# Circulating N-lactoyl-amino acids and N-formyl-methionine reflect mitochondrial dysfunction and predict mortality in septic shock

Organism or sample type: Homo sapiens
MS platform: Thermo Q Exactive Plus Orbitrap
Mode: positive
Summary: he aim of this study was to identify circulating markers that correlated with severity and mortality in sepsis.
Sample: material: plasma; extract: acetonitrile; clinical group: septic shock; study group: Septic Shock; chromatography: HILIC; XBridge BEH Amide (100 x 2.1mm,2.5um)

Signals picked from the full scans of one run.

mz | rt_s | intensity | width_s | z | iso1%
209.073 | 304 | 4.3e7 | 14 | 1 | 0
173.092 | 304 | 5.6e6 | 8 | 1 | 8
241.154 | 304 | 3.2e6 | 8 | 1 | 13
250.099 | 304 | 2.3e6 | 14 | 1 | 3
158.067 | 304 | 1.0e6 | 7 | - | -
383.115 | 304 | 9.4e5 | 8 | 1 | 17
244.079 | 306 | 4.2e6 | 14 | - | -
208.069 | 306 | 2.8e6 | 14 | - | -
481.132 | 306 | 1.7e6 | 14 | 1 | 21
174.087 | 306 | 1.2e6 | 14 | 1 | 7
182.081 | 307 | 4.7e6 | 12 | 1 | 9
122.081 | 307 | 1.9e6 | 19 | - | -
174.124 | 307 | 1.3e6 | 7 | 1 | 8
397.122 | 307 | 1.0e6 | 16 | 1 | 7
165.055 | 307 | 1.0e6 | 12 | 1 | 11
391.101 | 307 | 9.9e5 | 16 | 1 | 16
141.066 | 308 | 6.7e6 | 6 | 1 | 6
198.087 | 308 | 1.6e6 | 6 | - | -
157.061 | 309 | 1.5e7 | 8 | 1 | 7
282.120 | 309 | 1.0e7 | 7 | 1 | 11
204.134 | 309 | 6.7e6 | 9 | 1 | 8
147.047 | 309 | 3.7e6 | 7 | 1 | 7
248.149 | 309 | 3.3e6 | 6 | 1 | 11
164.074 | 309 | 2.4e6 | 7 | 1 | 6
188.128 | 309 | 1.9e6 | 8 | 1 | 8
111.055 | 309 | 1.2e6 | 13 | 1 | 5
198.097 | 310 | 5.0e6 | 9 | 1 | 6
312.111 | 310 | 2.9e6 | 6 | 1 | 11
204.118 | 310 | 2.6e6 | 9 | - | -
318.131 | 310 | 1.4e6 | 6 | - | -
161.092 | 310 | 1.2e6 | 7 | - | -
247.092 | 311 | 2.9e7 | 6 | 1 | 9
414.053 | 311 | 1.3e7 | 7 | 1 | 15
180.087 | 311 | 2.8e6 | 10 | 1 | 7
370.063 | 311 | 1.6e6 | 5 | 1 | 11
186.107 | 311 | 1.4e6 | 11 | - | -
254.088 | 313 | 1.6e6 | 7 | 1 | 9
241.070 | 313 | 1.1e6 | 18 | 2 | 24
104.071 | 314 | 2.1e7 | 7 | 1 | 5
230.096 | 314 | 5.2e6 | 6 | 1 | 8
286.119 | 314 | 1.7e6 | 6 | - | -
201.030 | 314 | 1.7e6 | 5 | - | -
259.005 | 314 | 1.1e6 | 5 | - | -
344.134 | 315 | 2.6e6 | 5 | 1 | 15
146.092 | 315 | 2.5e6 | 6 | 1 | 4
106.086 | 315 | 2.2e6 | 7 | 1 | 4
252.078 | 315 | 1.9e6 | 5 | 1 | 11
366.116 | 315 | 1.3e6 | 6 | 1 | 14
350.154 | 315 | 1.3e6 | 5 | 1 | 10
263.074 | 315 | 1.2e6 | 7 | 1 | 12
246.091 | 316 | 1.7e6 | 5 | - | -
127.050 | 316 | 1.5e6 | 7 | 1 | 6
280.139 | 317 | 3.3e6 | 6 | 1 | 12
169.036 | 317 | 3.2e6 | 6 | - | -
269.124 | 317 | 2.6e6 | 6 | 1 | 12
286.159 | 317 | 1.7e6 | 6 | - | -
302.121 | 317 | 1.7e6 | 6 | 1 | 11
295.129 | 319 | 2.9e6 | 5 | 1 | 15
90.055 | 319 | 1.5e6 | 4 | 1 | 7
134.081 | 319 | 1.2e6 | 8 | 1 | 6
131.118 | 320 | 6.3e6 | 9 | 1 | 7
114.091 | 320 | 2.6e6 | 10 | 1 | 7
233.063 | 320 | 1.4e6 | 6 | 1 | 8
119.073 | 321 | 2.4e6 | 5 | 1 | 2
117.066 | 321 | 1.3e6 | 5 | 1 | 8
143.082 | 322 | 2.3e6 | 5 | - | -
166.086 | 322 | 2.0e6 | 5 | 1 | 9
219.027 | 322 | 1.1e6 | 5 | - | -
137.943 | 326 | 3.1e6 | 4 | 1 | 5
156.042 | 326 | 1.4e6 | 13 | - | -
330.818 | 327 | 1.1e6 | 16 | - | -
470.806 | 328 | 2.7e6 | 13 | 1 | 8
316.920 | 328 | 1.7e6 | 13 | 1 | 7
274.852 | 328 | 1.6e6 | 15 | 1 | 7
334.873 | 328 | 1.1e6 | 14 | - | -
628.803 | 328 | 1.0e6 | 13 | 1 | 15
122.925 | 328 | 9.5e5 | 14 | - | -
332.894 | 329 | 7.6e7 | 10 | 1 | 7
430.871 | 329 | 1.3e7 | 9 | 1 | 9
528.848 | 329 | 1.1e7 | 8 | 1 | 11
290.883 | 329 | 9.7e6 | 13 | 1 | 5
626.825 | 329 | 7.1e6 | 7 | 1 | 14
372.829 | 329 | 5.8e6 | 13 | 1 | 6
192.907 | 329 | 2.7e6 | 14 | - | -
336.890 | 329 | 2.3e6 | 10 | 1 | 6
119.925 | 329 | 2.0e6 | 8 | - | -
666.759 | 329 | 2.0e6 | 7 | 1 | 21
724.802 | 329 | 1.7e6 | 7 | 1 | 16
238.913 | 329 | 1.5e6 | 13 | - | -
112.896 | 329 | 1.4e6 | 8 | - | -
568.783 | 329 | 1.3e6 | 10 | 1 | 14
140.936 | 329 | 1.2e6 | 13 | - | -
764.737 | 329 | 1.2e6 | 7 | 1 | 24
136.940 | 331 | 2.3e8 | 14 | 1 | 2
234.917 | 331 | 9.8e7 | 13 | 1 | 5
176.875 | 331 | 6.6e7 | 16 | 1 | 1
96.928 | 331 | 4.3e6 | 18 | - | -
180.871 | 331 | 9.7e5 | 16 | - | -
168.977 | 332 | 4.5e7 | 6 | - | -
94.930 | 332 | 2.7e7 | 14 | - | -
165.967 | 332 | 1.8e7 | 6 | 1 | 3
364.930 | 332 | 1.1e7 | 6 | 1 | 4
266.954 | 332 | 8.5e6 | 6 | 1 | 2
170.975 | 332 | 6.6e6 | 6 | - | -
361.920 | 332 | 4.2e6 | 6 | 1 | 7
263.944 | 332 | 3.4e6 | 6 | - | -
560.884 | 332 | 2.5e6 | 7 | 1 | 7
462.907 | 332 | 2.5e6 | 6 | - | -
658.861 | 332 | 2.1e6 | 7 | 1 | 10
322.920 | 332 | 1.6e6 | 6 | - | -
298.990 | 332 | 1.4e6 | 6 | - | -
396.967 | 332 | 1.3e6 | 6 | - | -
393.957 | 332 | 1.3e6 | 6 | - | -
295.980 | 332 | 1.2e6 | 6 | - | -
557.874 | 332 | 1.1e6 | 6 | - | -
690.898 | 332 | 1.0e6 | 6 | - | -
459.897 | 332 | 9.7e5 | 6 | - | -
655.851 | 332 | 9.5e5 | 7 | 1 | 14
93.065 | 333 | 1.3e7 | 7 | - | -
90.055 | 333 | 4.8e6 | 6 | 1 | 4
170.033 | 334 | 2.2e7 | 6 | 1 | 5
132.077 | 334 | 2.0e7 | 6 | 1 | 4
207.988 | 334 | 1.4e7 | 6 | 1 | 4
173.051 | 334 | 5.4e6 | 6 | 1 | 4
135.096 | 334 | 4.2e6 | 7 | 1 | 4
211.007 | 334 | 2.8e6 | 6 | - | -
305.965 | 334 | 2.6e6 | 5 | - | -
246.004 | 334 | 1.5e6 | 7 | 1 | 6
152.022 | 334 | 1.5e6 | 6 | - | -
403.942 | 334 | 9.7e5 | 5 | - | -
119.925 | 335 | 2.0e6 | 9 | - | -
307.102 | 336 | 2.3e6 | 5 | - | -
168.102 | 336 | 1.3e6 | 9 | 1 | 9
209.125 | 337 | 9.8e7 | 6 | 1 | 6
94.930 | 337 | 2.3e7 | 6 | - | -
114.032 | 337 | 1.5e7 | 6 | 1 | 3
140.995 | 337 | 7.8e6 | 6 | 1 | 4
76.076 | 337 | 7.1e6 | 5 | 1 | 5
203.087 | 337 | 1.4e6 | 6 | - | -
298.045 | 337 | 1.2e6 | 5 | - | -
208.118 | 337 | 9.8e5 | 6 | - | -
200.068 | 339 | 7.6e7 | 6 | 1 | 8
370.230 | 339 | 3.0e6 | 5 | 1 | 14
379.286 | 339 | 1.8e6 | 5 | - | -
361.173 | 339 | 1.3e6 | 5 | 1 | 15
314.787 | 339 | 9.4e5 | 7 | - | -
76.076 | 340 | 9.3e6 | 5 | 1 | 4
151.144 | 340 | 9.0e6 | 5 | 1 | 5
332.274 | 340 | 3.6e6 | 5 | - | -
341.330 | 340 | 1.7e6 | 5 | - | -
323.217 | 340 | 1.6e6 | 5 | - | -
195.977 | 340 | 1.4e6 | 6 | - | -
170.092 | 340 | 1.1e6 | 12 | 1 | 12
162.112 | 341 | 2.4e8 | 6 | 1 | 8
171.169 | 341 | 2.4e8 | 6 | 1 | 7
165.131 | 341 | 4.4e6 | 6 | - | -
120.066 | 341 | 4.2e6 | 6 | 1 | 4
170.163 | 341 | 2.2e6 | 6 | - | -
317.056 | 341 | 1.8e6 | 5 | - | -
144.927 | 342 | 1.9e7 | 5 | - | -
102.091 | 342 | 1.4e7 | 5 | 1 | 5
153.158 | 342 | 1.4e7 | 5 | 1 | 6
160.901 | 342 | 9.4e6 | 5 | - | -
129.066 | 342 | 8.1e6 | 5 | 1 | 5
218.943 | 342 | 4.9e6 | 5 | - | -
78.956 | 342 | 3.0e6 | 3 | - | -
203.175 | 342 | 1.7e6 | 6 | - | -
84.081 | 342 | 1.3e6 | 7 | - | -
184.094 | 343 | 1.5e7 | 6 | - | -
193.151 | 343 | 1.5e7 | 6 | 1 | 7
202.969 | 343 | 1.0e7 | 5 | 1 | 4
120.966 | 343 | 8.4e6 | 5 | - | -
242.962 | 343 | 4.1e6 | 3 | - | -
308.933 | 343 | 3.8e6 | 5 | - | -
173.030 | 343 | 3.3e6 | 5 | - | -
164.029 | 343 | 2.2e6 | 5 | - | -
98.058 | 343 | 2.2e6 | 5 | - | -
125.021 | 343 | 1.6e6 | 5 | - | -
137.029 | 343 | 1.0e6 | 8 | - | -
168.946 | 343 | 9.3e5 | 3 | - | -
284.972 | 344 | 2.5e7 | 7 | 1 | 6
366.975 | 344 | 7.6e6 | 7 | 1 | 9
191.114 | 344 | 7.1e6 | 5 | 1 | 6
124.073 | 344 | 6.0e6 | 7 | 1 | 6
448.978 | 344 | 5.5e6 | 9 | 1 | 12
175.140 | 344 | 3.7e6 | 6 | - | -
530.981 | 344 | 2.9e6 | 9 | 1 | 20
140.047 | 344 | 2.5e6 | 8 | - | -
275.154 | 344 | 2.3e6 | 6 | 1 | 11
266.097 | 344 | 2.3e6 | 6 | - | -
269.012 | 344 | 2.0e6 | 16 | - | -
390.936 | 344 | 1.5e6 | 5 | - | -
612.984 | 344 | 1.4e6 | 9 | 1 | 21
187.003 | 344 | 1.1e6 | 16 | - | -
554.942 | 344 | 1.1e6 | 5 | - | -
472.939 | 344 | 1.0e6 | 6 | - | -
694.987 | 344 | 9.3e5 | 8 | - | -
104.992 | 346 | 2.8e8 | 5 | - | -
122.010 | 346 | 1.1e7 | 7 | - | -
286.016 | 346 | 6.9e6 | 6 | 1 | 4
120.003 | 346 | 5.7e6 | 7 | - | -
284.009 | 346 | 3.7e6 | 6 | 1 | 8
450.022 | 346 | 2.1e6 | 7 | - | -
532.025 | 346 | 1.8e6 | 7 | - | -
368.019 | 346 | 1.6e6 | 7 | - | -
309.977 | 346 | 1.3e6 | 6 | - | -
204.013 | 346 | 1.3e6 | 6 | - | -
244.006 | 346 | 1.1e6 | 6 | - | -
448.015 | 346 | 1.0e6 | 6 | - | -
366.012 | 346 | 1.0e6 | 6 | - | -
186.986 | 347 | 1.5e6 | 7 | - | -
75.444 | 348 | 9.4e5 | 5 | - | -
268.998 | 349 | 4.4e8 | 34 | 1 | 7
104.992 | 349 | 3.2e8 | 33 | 1 | 2
186.995 | 349 | 2.1e8 | 36 | 1 | 4
351.001 | 349 | 1.2e8 | 34 | 1 | 9
433.004 | 349 | 1.0e8 | 21 | 1 | 11
597.010 | 349 | 3.6e7 | 17 | 1 | 15
679.013 | 349 | 2.3e7 | 15 | 1 | 18
761.016 | 349 | 1.3e7 | 14 | 1 | 19
146.019 | 349 | 1.3e7 | 36 | 1 | 5
526.988 | 349 | 6.3e6 | 17 | - | -
866.980 | 349 | 5.2e6 | 18 | - | -
608.991 | 349 | 4.2e6 | 16 | 1 | 13
144.985 | 349 | 3.7e6 | 8 | - | -
254.983 | 349 | 3.5e6 | 34 | - | -
948.984 | 349 | 3.1e6 | 17 | 1 | 20
731.995 | 349 | 2.4e6 | 13 | 1 | 15
825.979 | 349 | 1.5e6 | 10 | 2 | 59
785.980 | 349 | 1.4e6 | 18 | 1 | 26
813.999 | 349 | 1.4e6 | 11 | 2 | 49
855.000 | 349 | 1.1e6 | 9 | 2 | 52
907.982 | 349 | 1.0e6 | 14 | - | -
515.007 | 350 | 6.6e7 | 18 | 1 | 12
843.019 | 350 | 8.7e6 | 15 | 1 | 23
567.989 | 350 | 7.5e6 | 16 | 2 | 37
925.022 | 350 | 4.2e6 | 13 | 1 | 24
649.992 | 350 | 3.8e6 | 13 | 1 | 16
690.994 | 350 | 3.1e6 | 13 | 1 | 14
772.997 | 350 | 1.8e6 | 13 | 1 | 19
609.493 | 350 | 1.5e6 | 13 | 1 | 12
650.494 | 350 | 1.2e6 | 16 | 2 | 52
418.988 | 350 | 1.1e6 | 17 | - | -
691.495 | 350 | 1.1e6 | 15 | - | -
878.961 | 350 | 1.1e6 | 18 | - | -
485.986 | 350 | 1.1e6 | 15 | - | -
104.995 | 351 | 2.6e6 | 11 | - | -
350.993 | 351 | 1.8e6 | 18 | - | -
365.105 | 351 | 1.5e6 | 6 | - | -
229.155 | 351 | 1.3e6 | 7 | - | -
437.049 | 354 | 3.1e6 | 6 | 1 | 11
519.052 | 354 | 2.5e6 | 6 | 1 | 15
295.025 | 354 | 1.5e6 | 7 | - | -
683.058 | 354 | 1.1e6 | 6 | - | -
191.040 | 355 | 1.8e7 | 6 | 1 | 5
169.058 | 355 | 8.8e6 | 6 | 1 | 5
355.046 | 355 | 6.2e6 | 6 | 1 | 11
147.076 | 355 | 5.4e6 | 7 | - | -
273.043 | 355 | 4.8e6 | 7 | 1 | 8
130.050 | 355 | 4.3e6 | 6 | - | -
601.055 | 355 | 2.8e6 | 6 | - | -
151.048 | 355 | 1.0e6 | 7 | - | -
200.040 | 357 | 2.7e6 | 10 | 1 | 8
178.059 | 357 | 2.5e6 | 10 | - | -
156.077 | 357 | 2.0e6 | 10 | 1 | 8
109.060 | 358 | 1.2e6 | 8 | - | -
153.024 | 359 | 7.3e6 | 7 | - | -
317.030 | 359 | 2.4e6 | 8 | - | -
104.989 | 359 | 2.3e6 | 25 | - | -
150.014 | 359 | 1.7e6 | 7 | - | -
235.027 | 359 | 1.3e6 | 7 | - | -
128.948 | 359 | 9.6e5 | 28 | - | -
399.033 | 359 | 9.2e5 | 7 | - | -
104.107 | 361 | 2.7e6 | 6 | - | -
177.024 | 361 | 2.1e6 | 8 | - | -
280.092 | 361 | 1.2e6 | 6 | - | -
146.117 | 362 | 6.9e6 | 7 | 1 | 8
144.985 | 362 | 4.3e6 | 13 | - | -
168.099 | 362 | 2.5e6 | 7 | - | -
250.102 | 362 | 1.6e6 | 7 | 1 | 13
104.989 | 362 | 1.3e6 | 6 | - | -
261.046 | 363 | 1.3e6 | 6 | - | -
239.064 | 363 | 9.7e5 | 5 | - | -
198.085 | 366 | 9.2e5 | 6 | - | -
160.133 | 367 | 5.4e6 | 6 | 1 | 9
521.928 | 367 | 1.5e6 | 18 | - | -
128.953 | 369 | 1.3e8 | 37 | - | -
250.949 | 369 | 1.1e7 | 25 | 1 | 3
316.921 | 369 | 3.6e6 | 22 | 1 | 5
210.956 | 369 | 2.7e6 | 26 | - | -
376.942 | 369 | 1.6e6 | 31 | - | -
738.916 | 369 | 1.0e6 | 18 | - | -
264.118 | 369 | 1.0e6 | 6 | - | -
668.893 | 369 | 9.3e5 | 18 | - | -
603.931 | 370 | 1.5e6 | 22 | 1 | 13
332.952 | 372 | 5.5e6 | 26 | 1 | 6
480.926 | 372 | 4.4e6 | 26 | 1 | 7
714.955 | 372 | 2.3e6 | 30 | 1 | 12
837.960 | 372 | 1.3e6 | 10 | 2 | 50
972.944 | 372 | 1.1e6 | 11 | 1 | 27
226.988 | 373 | 5.3e7 | 36 | 1 | 4
562.929 | 373 | 4.7e6 | 24 | 1 | 11
726.935 | 373 | 4.1e6 | 30 | 1 | 16
268.987 | 373 | 3.7e6 | 11 | - | -
398.923 | 373 | 3.5e6 | 26 | 1 | 7
661.973 | 373 | 3.2e6 | 11 | 2 | 43
550.949 | 373 | 2.8e6 | 29 | - | -
948.984 | 373 | 2.6e6 | 9 | 1 | 25
269.013 | 373 | 2.5e6 | 13 | - | -
516.986 | 373 | 2.1e6 | 34 | 1 | 18
890.942 | 373 | 2.1e6 | 31 | 1 | 24
578.961 | 373 | 2.0e6 | 32 | - | -
458.945 | 373 | 1.8e6 | 22 | - | -
186.988 | 373 | 1.7e6 | 13 | - | -
540.948 | 373 | 1.4e6 | 31 | 1 | 17
622.950 | 373 | 1.4e6 | 20 | 1 | 16
498.468 | 373 | 1.1e6 | 11 | - | -
813.998 | 373 | 1.0e6 | 6 | - | -
849.939 | 373 | 1.0e6 | 11 | 1 | 27
907.982 | 373 | 9.7e5 | 7 | 2 | 62
292.959 | 374 | 5.5e7 | 36 | 1 | 6
374.962 | 374 | 2.8e7 | 34 | 1 | 8
538.968 | 374 | 2.6e7 | 11 | 1 | 11
456.965 | 374 | 2.3e7 | 33 | 1 | 10
620.971 | 374 | 1.7e7 | 11 | 1 | 15
702.974 | 374 | 1.3e7 | 10 | 1 | 16
761.016 | 374 | 1.0e7 | 9 | 1 | 16
784.977 | 374 | 8.8e6 | 10 | - | -
567.989 | 374 | 6.8e6 | 9 | 1 | 12
843.019 | 374 | 6.5e6 | 9 | 1 | 22
526.988 | 374 | 6.1e6 | 9 | 1 | 7
866.980 | 374 | 5.4e6 | 9 | 1 | 20
144.985 | 374 | 5.0e6 | 15 | - | -
579.970 | 374 | 4.5e6 | 11 | 1 | 16
497.967 | 374 | 4.1e6 | 11 | 1 | 7
608.991 | 374 | 4.0e6 | 9 | 1 | 14
808.938 | 374 | 3.5e6 | 24 | 1 | 18
649.992 | 374 | 3.4e6 | 8 | - | -
925.022 | 374 | 3.2e6 | 8 | 1 | 29
509.947 | 374 | 2.9e6 | 14 | - | -
591.950 | 374 | 2.5e6 | 22 | 1 | 15
673.953 | 374 | 2.5e6 | 11 | - | -
743.975 | 374 | 2.4e6 | 7 | - | -
632.952 | 374 | 2.3e6 | 13 | 1 | 13
104.997 | 374 | 2.3e6 | 7 | - | -
568.491 | 374 | 1.8e6 | 9 | 2 | 46
755.956 | 374 | 1.8e6 | 10 | 2 | 46
390.993 | 374 | 1.8e6 | 34 | 1 | 15
468.946 | 374 | 1.8e6 | 20 | - | -
825.979 | 374 | 1.7e6 | 7 | - | -
772.997 | 374 | 1.7e6 | 7 | 1 | 10
796.958 | 374 | 1.7e6 | 9 | 2 | 52
731.995 | 374 | 1.7e6 | 8 | 1 | 25
527.490 | 374 | 1.6e6 | 9 | - | -
104.989 | 374 | 1.5e6 | 12 | - | -
580.472 | 374 | 1.4e6 | 9 | 2 | 49
609.493 | 374 | 1.4e6 | 7 | 2 | 40
485.986 | 374 | 1.3e6 | 8 | 2 | 30
539.470 | 374 | 1.3e6 | 10 | - | -
187.004 | 374 | 1.3e6 | 16 | - | -
767.937 | 374 | 1.3e6 | 17 | - | -
878.961 | 374 | 1.3e6 | 9 | 1 | 18
650.494 | 374 | 1.2e6 | 7 | - | -
703.476 | 374 | 1.1e6 | 6 | - | -
621.473 | 374 | 1.1e6 | 8 | - | -
644.932 | 376 | 4.6e6 | 24 | 1 | 14
496.958 | 376 | 3.0e6 | 33 | - | -
690.994 | 376 | 2.9e6 | 7 | - | -
414.955 | 376 | 2.6e6 | 32 | 1 | 10
472.997 | 376 | 1.9e6 | 33 | - | -
685.934 | 376 | 1.9e6 | 20 | - | -
704.953 | 376 | 9.6e5 | 13 | - | -
129.957 | 377 | 1.4e6 | 37 | - | -
463.016 | 378 | 4.8e6 | 5 | 1 | 22
545.019 | 378 | 2.9e6 | 5 | 1 | 28
627.022 | 378 | 1.9e6 | 5 | - | -
359.031 | 379 | 2.7e7 | 6 | 1 | 20
381.013 | 379 | 1.6e7 | 5 | 1 | 18
203.053 | 379 | 5.9e6 | 5 | 1 | 8
421.005 | 379 | 4.1e6 | 5 | 1 | 19
234.918 | 379 | 2.1e6 | 24 | - | -
464.995 | 379 | 2.0e6 | 5 | 1 | 24
168.946 | 379 | 1.6e6 | 13 | - | -
486.977 | 379 | 1.2e6 | 5 | - | -
503.008 | 379 | 1.2e6 | 5 | 1 | 27
441.034 | 379 | 1.2e6 | 5 | - | -
443.013 | 379 | 1.2e6 | 6 | 1 | 17
315.067 | 380 | 5.5e7 | 6 | 1 | 21
337.049 | 380 | 3.7e7 | 6 | 1 | 19
178.059 | 380 | 4.2e6 | 11 | - | -
365.105 | 380 | 3.5e6 | 5 | 1 | 14
651.108 | 380 | 1.5e6 | 5 | 1 | 45
169.058 | 380 | 1.3e6 | 6 | - | -
673.090 | 380 | 1.2e6 | 5 | 1 | 47
264.119 | 380 | 1.1e6 | 8 | - | -
695.072 | 380 | 9.4e5 | 5 | 1 | 59
629.126 | 380 | 9.3e5 | 4 | 1 | 42
377.145 | 381 | 7.4e6 | 10 | 1 | 1
293.098 | 381 | 1.1e6 | 8 | 1 | 13
376.142 | 381 | 1.0e6 | 8 | - | -
